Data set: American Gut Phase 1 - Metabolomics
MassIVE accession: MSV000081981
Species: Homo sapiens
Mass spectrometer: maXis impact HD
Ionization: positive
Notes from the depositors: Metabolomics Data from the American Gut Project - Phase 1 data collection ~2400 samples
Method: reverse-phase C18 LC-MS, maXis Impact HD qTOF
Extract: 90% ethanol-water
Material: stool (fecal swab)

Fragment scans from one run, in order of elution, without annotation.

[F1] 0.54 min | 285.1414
138.048 3
175.084 2
179.079 2
195.075 2
197.092 18
198.096 2
205.061 2
211.102 2
226.129 5
239.102 2
241.080 10
270.119 6
271.121 2
285.144 100

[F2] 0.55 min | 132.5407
86.096 100
115.036 8
122.017 13

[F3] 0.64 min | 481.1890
143.069 5
198.059 5
227.082 5
227.130 4
230.095 5
263.095 7
391.099 5
421.166 7
426.181 4
441.128 5
449.211 4
478.200 6
479.185 10
481.188 100

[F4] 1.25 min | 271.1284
87.045 23
131.067 14
157.097 15
164.053 12
175.089 21
179.079 12
193.048 15
221.090 73
225.073 28
226.143 16
235.064 27
243.082 25
253.066 20
271.125 100

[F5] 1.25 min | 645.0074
205.113 70
254.918 68
267.964 84
284.978 66
297.083 64
338.122 80
339.007 66
349.166 59
401.092 80
444.171 64
462.502 77
515.028 70
575.032 77
643.238 100

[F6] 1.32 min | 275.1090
128.071 5
128.106 5
167.028 5
185.106 6
196.089 6
203.057 6
228.982 5
231.081 6
239.055 5
256.057 7
258.191 7
259.115 17
269.013 8
275.108 100

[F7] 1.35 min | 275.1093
113.060 10
113.960 6
118.082 12
129.104 15
131.088 7
143.115 7
144.072 7
154.027 6
205.045 7
216.061 10
231.110 6
233.014 6
259.112 15
275.111 100

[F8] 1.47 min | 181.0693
97.967 7
109.102 7
116.943 5
123.046 7
124.049 47
131.960 5
141.953 6
147.114 5
152.999 7
157.973 8
159.967 6
181.071 100

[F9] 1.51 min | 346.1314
86.033 55
118.087 27
144.074 36
151.062 34
175.084 30
194.078 34
210.124 46
217.084 41
259.121 43
284.109 100
286.123 33
302.121 48
325.039 36
327.110 84

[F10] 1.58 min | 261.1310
127.034 4
127.074 6
170.054 6
176.119 6
186.104 8
188.058 5
189.066 6
198.103 6
200.133 11
229.836 5
237.123 5
246.941 6
258.059 8
261.132 100

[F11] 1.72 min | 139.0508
79.021 8
79.037 6
91.025 8
102.945 6
104.032 9
113.036 12
114.034 7
115.973 12
115.996 8
122.039 8
126.044 42
127.046 8
135.045 7
139.052 100

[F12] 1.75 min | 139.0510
104.032 4
112.970 8
113.038 8
118.998 7
126.023 7
126.044 34
126.961 7
139.052 100
